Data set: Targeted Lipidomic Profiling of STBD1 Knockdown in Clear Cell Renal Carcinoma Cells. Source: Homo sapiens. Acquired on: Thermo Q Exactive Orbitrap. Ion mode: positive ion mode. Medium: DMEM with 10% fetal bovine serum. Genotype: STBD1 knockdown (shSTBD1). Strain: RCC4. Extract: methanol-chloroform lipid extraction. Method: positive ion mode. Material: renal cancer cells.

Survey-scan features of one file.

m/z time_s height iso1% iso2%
1665.487 977 3.4e5 119 -
1002.848 977 2.8e5 - -
813.776 977 2.1e5 - -
750.559 977 2.0e5 - -
243.122 977 1.6e5 - -
253.216 977 1.5e5 - -
239.148 977 1.5e5 - -
223.169 977 1.4e5 - -
314.268 977 1.4e5 - -
575.504 978 5.0e5 36 -
906.848 978 4.3e5 - -
892.832 978 3.1e5 - -
843.685 978 3.0e5 - -
251.200 978 2.9e5 - -
918.848 978 2.5e5 - -
912.802 978 2.3e5 - -
579.532 978 2.2e5 - -
279.232 978 2.1e5 - -
865.804 978 2.0e5 - -
760.587 978 1.7e5 - -
270.214 978 1.5e5 - -
786.603 978 1.4e5 - -
282.279 978 1.3e5 - -
263.237 978 1.2e5 - -
318.300 978 1.2e5 - -
227.200 978 1.1e5 - -
265.216 978 1.1e5 - -
228.232 978 1.0e5 - -
890.817 980 4.7e5 71 -
932.864 980 3.4e5 - -
895.717 980 3.3e5 - -
916.834 980 2.7e5 - -
869.700 980 2.7e5 - -
939.820 980 1.6e5 - -
606.554 980 1.3e5 - -
661.074 981 2.0e5 74 -
500.277 981 1.5e5 - -
1451.069 981 1.2e5 - -
1435.048 981 9.0e4 - -
1460.059 981 8.1e4 - -
943.773 981 7.9e4 - -
1033.821 981 7.5e4 - -
420.885 981 6.3e4 - -
1475.066 981 4.9e4 - -
225.185 981 2.8e4 - -
921.731 983 1.5e5 61 -
984.895 983 1.3e5 73 -
970.878 983 1.0e5 - -
917.758 983 8.0e4 - -
255.232 983 6.1e4 - -
554.588 983 4.2e4 - -
488.301 983 4.1e4 - -
956.776 985 2.6e5 - -
930.761 985 2.1e5 - -
413.266 985 5.1e4 - -
1007.804 985 4.2e4 - -
394.353 985 4.2e4 - -
226.180 985 3.6e4 - -
239.200 985 3.1e4 - -
815.710 986 5.4e5 56 14
697.590 986 4.7e5 42 -
780.744 986 2.6e5 - -
785.700 986 2.5e5 56 -
481.462 986 2.1e5 - -
537.488 986 1.5e5 - -
1003.853 986 1.2e5 - -
857.700 986 1.1e5 63 -
509.493 986 7.4e4 - -
521.040 986 5.6e4 - -
912.751 986 5.0e4 - -
362.926 986 4.7e4 - -
439.382 986 4.1e4 - -
568.566 986 2.9e4 - -
563.504 988 2.7e5 - -
526.293 988 2.7e5 - -
883.716 988 1.2e5 60 -
589.519 988 1.1e5 - -
535.509 988 7.7e4 - -
811.717 988 7.5e4 51 -
806.761 988 7.3e4 81 -
272.970 988 7.0e4 - -
748.527 988 7.0e4 - -
591.535 988 6.2e4 - -
584.474 988 5.7e4 - -
278.893 988 5.2e4 - -
993.866 988 4.9e4 - -
265.180 988 4.6e4 - -
503.320 988 4.3e4 - -
565.519 988 4.2e4 - -
485.468 988 4.1e4 - -
265.003 988 4.0e4 - -
275.277 988 3.9e4 - -
571.462 988 3.6e4 - -
983.804 989 6.2e5 64 20
1036.927 989 1.6e5 69 -
994.879 989 1.5e5 53 -
216.923 989 1.4e5 - -
973.762 989 1.3e5 77 -
1022.911 989 1.2e5 - -
1010.910 989 1.1e5 70 -
